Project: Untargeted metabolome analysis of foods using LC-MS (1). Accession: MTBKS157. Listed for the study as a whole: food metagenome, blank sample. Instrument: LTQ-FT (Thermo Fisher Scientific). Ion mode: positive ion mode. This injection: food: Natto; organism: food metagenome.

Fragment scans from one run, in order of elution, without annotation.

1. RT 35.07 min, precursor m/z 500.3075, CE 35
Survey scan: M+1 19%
491.816   4
490.867   4
482.436   11
481.673   2
426.807   3
398.328   7
387.300   4
385.123   4
381.162   2
316.238   14
283.721   3
270.222   2
254.963   3
217.109   100
199.080   3
184.932   3

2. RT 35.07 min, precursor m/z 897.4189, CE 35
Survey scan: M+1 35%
879.441   81
861.435   12
843.387   3
778.349   29
760.352   100
750.344   5
742.279   15
732.239   5
697.323   33
679.297   4
661.416   8
649.367   11
647.359   8
643.292   4
631.334   40
613.282   6
603.161   3
584.202   41
566.272   14
564.192   4
548.318   3
532.265   5
518.224   5
486.282   8
468.351   3
465.295   11
451.342   3
336.033   3

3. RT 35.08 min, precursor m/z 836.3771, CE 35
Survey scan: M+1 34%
819.491   16
818.450   67
817.729   16
801.449   26
800.319   11
784.396   4
783.428   8
756.519   3
705.441   4
704.517   7
608.327   12
591.252   6
590.315   12
576.372   5
573.385   4
563.266   5
551.210   12
545.338   100
533.188   10
527.225   7
516.229   9
509.370   6
488.252   17
470.277   4
464.271   9
428.116   4
410.140   6
292.182   4

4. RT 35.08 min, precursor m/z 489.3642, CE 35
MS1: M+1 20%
479.891   63
473.442   6
471.338   100
467.179   11
457.191   7
454.538   17
453.295   49
429.330   9
424.162   7
413.018   13
392.461   18
376.320   11
358.863   17
358.136   33
357.320   27
349.353   11
344.965   13
341.198   11
340.329   11
293.060   8
273.338   7
261.152   16
247.194   7
245.139   12
244.259   10
243.143   6
223.117   13
167.073   8

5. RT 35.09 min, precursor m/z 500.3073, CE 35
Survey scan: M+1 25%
482.280   11
381.229   3
316.129   18
284.127   2
217.114   100

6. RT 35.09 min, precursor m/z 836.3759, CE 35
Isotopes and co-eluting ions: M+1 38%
819.529   16
818.485   79
817.717   19
801.421   20
800.558   19
784.521   5
783.186   7
756.217   6
715.295   5
705.341   5
704.417   6
608.451   10
591.335   7
590.322   12
576.352   6
572.623   5
563.254   5
551.306   12
545.292   100
534.271   5
533.238   5
527.350   10
516.264   6
509.403   5
488.241   16
464.211   9
428.199   5
410.180   5

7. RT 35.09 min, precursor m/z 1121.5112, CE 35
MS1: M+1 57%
1104.557   12
1103.541   35
1102.915   8
1085.429   5
1032.454   100
1015.391   59
1014.490   41
998.472   15
997.500   18
996.552   4
988.480   11
933.478   24
916.326   20
915.430   18
899.463   8
898.589   13
889.430   4
844.615   3
816.272   4
755.311   4
737.203   33
720.233   17
719.229   14
703.215   10
702.244   10
701.556   4
675.236   3
486.299   4

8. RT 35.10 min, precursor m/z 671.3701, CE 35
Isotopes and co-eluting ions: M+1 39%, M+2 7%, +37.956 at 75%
661.972   2
654.397   10
653.231   19
644.104   3
636.349   12
635.376   5
588.399   3
570.941   2
525.359   7
507.305   2
471.285   19
459.295   2
458.257   12
430.272   3
358.175   100
341.181   9
324.249   2
212.051   5

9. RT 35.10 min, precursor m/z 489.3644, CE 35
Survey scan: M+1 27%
479.996   43
472.244   86
471.348   100
467.487   15
465.499   41
453.252   22
446.467   29
443.361   17
432.886   13
426.415   16
414.369   23
402.155   13
399.998   60
393.158   28
376.238   24
374.425   14
367.753   18
358.245   54
341.971   40
340.256   23
328.924   13
297.353   34
261.145   34
259.069   46
247.193   14
243.266   14
229.045   17
155.902   21

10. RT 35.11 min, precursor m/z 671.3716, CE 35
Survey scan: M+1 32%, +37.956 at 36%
654.476   10
653.354   20
636.354   11
635.416   3
588.789   3
525.169   7
507.166   2
471.331   19
459.317   2
458.267   8
430.274   3
358.209   100
341.175   9
340.366   2
212.110   6

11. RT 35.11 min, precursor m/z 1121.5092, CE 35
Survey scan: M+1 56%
1104.531   10
1103.458   44
1086.554   6
1032.465   100
1015.453   58
1014.428   42
998.511   17
997.414   16
988.537   8
987.355   4
933.344   27
916.482   23
915.607   18
899.432   10
898.424   5
868.329   4
854.865   4
846.451   5
816.292   3
799.227   4
737.312   30
736.549   4
720.372   16
719.292   14
703.365   5
702.440   8
685.361   7
385.248   4

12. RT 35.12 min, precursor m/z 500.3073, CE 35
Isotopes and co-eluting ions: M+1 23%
492.016   23
491.353   3
483.276   13
482.251   6
435.026   3
382.341   2
381.270   2
375.767   5
367.047   3
338.051   2
317.180   9
316.174   12
283.189   2
251.126   2
218.082   36
217.062   100
198.917   3

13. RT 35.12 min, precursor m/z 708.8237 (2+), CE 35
1219.617   4
1218.567   12
1217.649   2
1105.547   9
1104.560   68
1103.497   15
1086.485   3
1007.614   5
892.594   9
777.550   4
692.347   4
691.352   5
690.443   11
662.411   2
659.304   4
634.331   14
610.432   12
609.772   100
601.555   6
600.809   8
578.765   2
562.258   4
552.758   19
544.209   3
535.597   2
534.619   3
524.297   3
313.136   6

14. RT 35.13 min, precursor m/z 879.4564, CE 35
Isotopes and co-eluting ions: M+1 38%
862.471   17
861.466   21
844.533   4
843.477   6
763.384   5
762.420   9
734.629   2
676.403   2
675.296   5
635.433   4
537.355   39
536.373   100
519.327   3
518.368   5
421.195   2
419.291   3
342.253   3
324.197   3

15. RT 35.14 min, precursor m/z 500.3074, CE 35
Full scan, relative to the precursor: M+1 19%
492.577   4
491.825   14
483.385   8
482.553   10
401.788   2
382.321   3
317.255   10
316.159   15
218.180   33
217.097   100
199.011   3

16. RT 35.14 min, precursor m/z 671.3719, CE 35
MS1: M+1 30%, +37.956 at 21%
654.434   10
653.416   15
652.706   3
636.345   8
635.270   3
525.302   9
471.386   24
458.358   4
358.211   100
341.293   11
340.384   2
261.221   2
212.241   4

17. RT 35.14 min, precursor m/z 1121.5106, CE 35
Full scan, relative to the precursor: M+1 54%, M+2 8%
1104.583   9
1103.437   47
1086.611   5
1085.576   5
1032.448   100
1015.476   60
1014.454   30
998.444   17
997.425   17
996.651   3
988.498   4
933.376   24
916.479   18
915.414   19
913.259   5
899.422   10
898.406   5
846.419   12
844.501   5
737.336   25
736.699   3
720.366   13
719.383   11
703.264   7
702.182   9
685.303   3
601.388   3
521.163   3

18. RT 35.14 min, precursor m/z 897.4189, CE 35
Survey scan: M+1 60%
881.513   15
880.392   100
879.471   52
862.511   12
779.401   23
778.316   23
767.200   8
761.341   93
760.338   65
743.459   13
742.464   9
698.425   22
697.440   17
662.177   11
650.317   17
649.276   9
648.338   10
647.296   13
632.242   37
631.318   32
585.314   33
584.232   46
567.381   8
557.169   8
547.429   7
532.339   12
518.334   7
466.331   11

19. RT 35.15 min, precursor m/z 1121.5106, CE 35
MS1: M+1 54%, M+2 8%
1105.474   12
1104.498   44
1103.480   40
1086.460   9
1033.469   75
1032.417   100
1016.414   41
1015.484   63
1014.662   53
999.381   11
998.519   25
997.698   27
934.427   24
933.399   29
917.428   16
916.400   39
915.468   24
899.394   20
898.477   7
738.358   18
737.295   40
721.363   15
720.301   29
719.203   22
703.262   18
702.248   18
685.189   8
385.380   8

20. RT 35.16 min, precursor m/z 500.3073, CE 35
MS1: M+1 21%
491.801   5
483.333   6
482.273   8
381.274   3
317.291   4
316.179   14
218.107   13
217.097   100
199.098   2

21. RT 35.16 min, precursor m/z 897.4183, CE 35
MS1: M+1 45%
881.440   9
880.389   98
879.425   45
862.492   10
861.443   7
844.309   7
779.422   34
778.341   24
761.338   100
760.289   66
743.372   13
742.403   21
733.304   10
698.296   30
697.202   25
662.459   8
649.248   12
632.339   44
631.258   38
585.294   25
584.207   47
567.356   8
566.367   18
533.302   7
532.099   8
519.331   7
466.272   9
465.182   13

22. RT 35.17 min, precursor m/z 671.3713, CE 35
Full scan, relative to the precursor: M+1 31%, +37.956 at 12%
655.329   2
654.392   14
653.318   11
637.371   3
636.369   8
635.371   3
525.311   6
507.244   2
472.402   6
471.294   17
359.249   13
358.184   100
342.236   2
341.186   9
340.233   2
212.037   5

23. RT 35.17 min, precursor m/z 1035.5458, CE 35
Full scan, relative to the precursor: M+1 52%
1019.579   31
1018.594   88
1017.768   27
990.573   12
881.564   70
880.440   42
864.590   11
863.551   22
852.500   100
851.480   59
768.328   17
767.466   18
753.537   59
752.551   52
750.452   12
725.620   9
724.594   10
697.385   26
696.395   28
640.391   61
639.377   63
625.410   10
569.448   10
568.304   12
456.306   10
455.257   14
397.392   13
356.252   13

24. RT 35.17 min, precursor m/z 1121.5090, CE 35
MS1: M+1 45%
1104.513   39
1103.535   32
1086.492   5
1033.474   49
1032.461   100
1016.560   24
1015.504   66
1014.542   32
999.561   8
998.476   21
997.451   15
988.377   9
934.514   15
933.425   21
917.452   14
916.434   31
915.478   15
899.401   12
898.535   7
738.279   12
737.329   32
721.218   9
720.316   22
719.252   14
703.288   13
702.224   13
684.994   5
385.281   5

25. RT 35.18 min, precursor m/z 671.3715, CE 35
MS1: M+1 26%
655.431   4
654.401   15
653.330   10
637.315   4
636.372   9
525.245   8
507.175   3
472.418   6
471.327   19
359.256   17
358.194   100
341.255   8
261.253   2
212.008   5

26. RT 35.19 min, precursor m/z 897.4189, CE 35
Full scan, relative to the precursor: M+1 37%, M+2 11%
880.408   90
879.423   75
862.398   12
861.434   8
779.329   23
778.328   31
761.412   100
760.348   97
743.278   15
742.216   12
698.311   19
697.314   30
662.329   9
661.186   10
650.359   7
649.266   12
647.225   9
632.294   34
631.249   40
614.406   7
585.228   24
584.236   54
567.338   9
566.279   14
565.456   7
564.260   9
532.216   10
465.172   16

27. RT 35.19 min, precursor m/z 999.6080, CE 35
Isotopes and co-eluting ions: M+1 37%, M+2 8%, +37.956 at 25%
983.548   48
982.527   63
981.582   49
970.431   72
964.290   16
952.969   15
948.310   6
935.176   9
870.621   24
869.661   100
868.958   17
862.289   22
851.662   10
834.238   7
739.529   23
734.434   8
733.296   15
727.175   8
721.719   9
720.459   10
688.521   8
609.275   7
562.603   13
559.523   7
554.665   8
496.432   8
375.247   8
369.201   12

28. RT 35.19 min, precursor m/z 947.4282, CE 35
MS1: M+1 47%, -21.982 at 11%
930.326   7
929.529   100
928.811   22
912.221   12
911.446   15
816.340   84
799.299   11
798.363   87
781.345   66
780.740   36
770.324   7
763.303   6
753.221   8
717.219   17
700.289   14
699.279   17
690.299   10
687.437   6
684.349   5
682.291   45
681.412   9
672.184   9
669.290   8
630.261   6
613.260   48
595.185   14
561.303   6
556.198   6

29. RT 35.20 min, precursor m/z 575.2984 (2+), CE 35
1001.554   3
964.491   8
888.391   4
887.431   6
852.526   10
851.441   100
847.583   3
753.090   3
705.183   3
645.314   4
566.307   5
565.367   7
558.241   3
557.271   12
556.350   5
504.070   3
503.178   3
482.954   10
444.364   3
443.301   4
427.233   3
426.290   5
397.337   3
390.234   3
328.209   9
327.223   7
299.209   21
281.518   3

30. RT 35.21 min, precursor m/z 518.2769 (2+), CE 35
851.468   13
639.416   3
426.298   100

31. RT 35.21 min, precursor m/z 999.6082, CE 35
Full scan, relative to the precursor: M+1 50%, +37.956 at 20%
983.476   13
982.635   50
981.669   100
980.634   47
970.509   30
966.440   12
963.313   12
925.489   19
893.350   13
869.432   82
853.397   14
852.436   14
851.407   30
786.470   22
785.564   13
783.446   14
755.565   13
733.531   14
723.361   22
707.667   16
688.496   49
687.398   62
686.489   17
651.873   13
625.444   37
607.459   29
500.320   41
386.127   14

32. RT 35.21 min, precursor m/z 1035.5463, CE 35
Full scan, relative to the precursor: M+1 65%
1019.616   32
1018.605   89
1017.597   60
990.568   11
881.585   49
880.467   68
863.440   15
862.514   10
852.575   83
851.494   100
767.519   19
753.479   56
752.340   87
734.519   15
725.536   15
724.586   11
697.403   20
696.421   40
640.464   44
639.366   93
625.507   12
621.318   16
569.325   12
568.305   20
496.382   11
455.236   24
397.287   12
356.210   14

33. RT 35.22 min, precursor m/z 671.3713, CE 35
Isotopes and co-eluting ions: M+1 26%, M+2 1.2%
655.414   3
654.347   13
653.359   9
637.313   3
636.411   10
635.511   4
525.304   8
508.335   2
472.286   5
471.308   20
359.279   17
358.213   100
341.201   7
340.238   2
212.037   6

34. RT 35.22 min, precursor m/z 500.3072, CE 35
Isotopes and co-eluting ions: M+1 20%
494.133   5
492.997   30
485.155   5
484.133   48
463.999   9
454.422   5
446.959   5
389.142   15
387.153   6
383.318   5
355.221   25
319.978   3
318.216   17
317.255   19
316.210   9
298.178   4
263.992   4
263.014   3
261.125   4
260.086   4
242.159   3
240.125   5
229.181   4
224.996   4
219.076   54
218.130   81
217.069   100
199.077   5

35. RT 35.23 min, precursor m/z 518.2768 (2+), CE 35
851.460   12
639.375   2
426.312   100

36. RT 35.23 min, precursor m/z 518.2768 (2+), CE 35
852.471   3
851.478   8
639.369   2
426.435   100

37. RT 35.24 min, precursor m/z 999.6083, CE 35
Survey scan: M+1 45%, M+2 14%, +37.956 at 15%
990.549   20
986.923   27
982.321   60
981.434   100
980.372   26
978.518   25
972.480   27
970.644   31
963.401   44
912.334   24
869.478   57
868.449   23
857.446   25
853.438   29
851.382   25
751.993   18
733.382   15
732.381   17
723.494   34
688.434   68
687.272   40
686.540   16
646.416   21
625.392   51
607.360   45
541.527   19
500.254   90
386.278   18

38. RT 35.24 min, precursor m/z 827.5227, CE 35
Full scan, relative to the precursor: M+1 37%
818.049   9
810.552   32
809.483   100
801.653   10
798.781   34
769.770   22
760.089   10
728.180   9
721.037   12
714.329   14
713.675   44
696.065   9
695.289   14
681.777   9
678.479   9
676.967   9
666.451   9
659.480   11
656.900   14
641.496   14
598.400   11
586.470   9
562.486   10
558.272   9
518.424   10
468.710   18
456.952   12
293.782   13

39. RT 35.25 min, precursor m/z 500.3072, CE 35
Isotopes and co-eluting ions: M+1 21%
493.168   9
490.381   3
485.311   4
484.340   29
479.369   3
469.076   3
446.506   3
402.919   3
389.306   12
387.205   4
383.379   5
371.324   3
361.358   5
356.373   3
355.255   3
318.252   17
317.194   9
316.140   5
313.276   2
261.255   2
242.089   5
241.042   5
229.200   4
225.089   3
219.106   55
218.146   100
217.105   85
199.996   3

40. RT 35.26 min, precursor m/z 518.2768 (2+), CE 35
851.472   11
639.349   3
426.299   100

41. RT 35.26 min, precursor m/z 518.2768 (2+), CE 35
852.555   3
851.500   8
639.406   2
426.430   100

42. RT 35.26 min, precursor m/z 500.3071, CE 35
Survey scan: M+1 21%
493.762   6
492.828   19
485.363   6
484.387   43
483.736   4
474.297   4
443.137   5
435.718   7
428.389   5
389.361   16
383.204   12
376.768   9
373.271   5
371.355   15
361.420   6
355.277   15
336.191   5
318.316   29
316.229   7
297.269   4
261.236   5
242.118   10
232.198   4
229.193   7
219.155   78
218.107   95
217.091   100
199.164   7

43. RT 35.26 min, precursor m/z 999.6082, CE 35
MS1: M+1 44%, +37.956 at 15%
986.160   11
983.448   76
982.403   95
970.356   48
965.464   12
964.383   17
956.877   9
953.553   10
938.639   11
870.479   21
869.464   100
851.545   29
823.627   11
755.896   18
750.510   11
741.565   19
738.181   10
732.585   9
723.846   10
688.460   15
663.623   13
646.453   25
626.445   12
625.631   22
608.193   11
545.416   10
500.295   87
386.198   21

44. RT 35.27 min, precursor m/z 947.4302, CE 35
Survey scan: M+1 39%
930.483   5
929.487   100
912.425   18
911.445   12
894.305   4
816.453   70
799.294   13
798.343   80
788.349   4
781.411   71
780.553   31
763.348   5
753.198   7
717.258   14
700.356   12
699.385   10
690.375   7
682.224   45
681.294   6
670.254   4
669.210   5
664.355   5
613.340   29
612.556   7
595.239   10
561.261   5
556.100   4
538.304   4

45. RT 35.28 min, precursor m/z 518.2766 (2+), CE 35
852.452   4
851.492   10
639.400   2
426.444   100
397.333   2

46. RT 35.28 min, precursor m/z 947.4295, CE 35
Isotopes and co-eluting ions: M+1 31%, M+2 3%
930.530   5
929.455   100
912.458   18
911.366   13
894.462   3
816.342   72
799.393   11
798.357   79
781.313   55
780.627   33
770.401   4
753.326   4
717.403   9
700.421   14
699.262   11
690.505   8
684.136   5
682.223   50
672.120   5
669.354   4
664.113   7
630.292   4
613.170   35
595.126   13
561.352   6
556.118   5
538.225   6
370.001   5

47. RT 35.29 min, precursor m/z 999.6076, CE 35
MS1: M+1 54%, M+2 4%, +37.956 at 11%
983.593   29
982.550   37
979.296   11
970.547   32
965.624   8
884.209   9
881.613   13
873.131   8
870.553   44
869.492   100
867.927   7
852.397   7
851.488   33
823.650   23
814.739   7
812.676   8
759.304   7
758.526   8
732.528   7
718.030   7
715.625   10
663.271   16
646.417   17
545.549   10
501.098   9
493.329   8
403.314   13
386.229   20

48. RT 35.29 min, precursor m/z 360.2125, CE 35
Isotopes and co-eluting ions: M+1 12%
342.221   100
324.195   59
243.050   11
241.047   27
229.062   5
228.113   9
223.083   59
213.090   3
211.215   2
195.013   8
156.138   11

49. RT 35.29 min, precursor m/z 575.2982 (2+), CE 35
964.609   9
888.399   3
887.350   3
852.485   7
851.463   100
758.410   3
565.965   3
565.256   4
558.123   4
557.259   10
556.201   2
503.318   4
482.929   10
444.385   2
427.360   3
426.309   8
390.444   3
328.256   8
327.198   7
299.145   22
282.192   3
281.037   3
270.778   3
186.026   2

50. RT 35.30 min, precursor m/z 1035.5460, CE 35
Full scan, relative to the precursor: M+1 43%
1018.536   28
1017.601   61
1016.953   8
989.510   12
973.601   6
880.427   51
863.436   8
862.542   7
852.529   9
851.490   100
833.447   8
767.419   22
752.461   76
750.383   6
734.428   12
724.390   12
696.362   31
639.413   84
625.529   7
621.504   9
611.516   8
568.429   23
540.371   8
526.370   6
496.307   6
455.352   16
397.311   12
356.190   11

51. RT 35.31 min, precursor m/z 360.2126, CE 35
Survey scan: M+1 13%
342.124   100
324.215   56
314.271   2
243.049   9
241.044   23
229.095   7
228.052   11
223.034   55
211.051   2
195.020   6
189.014   3
156.081   10
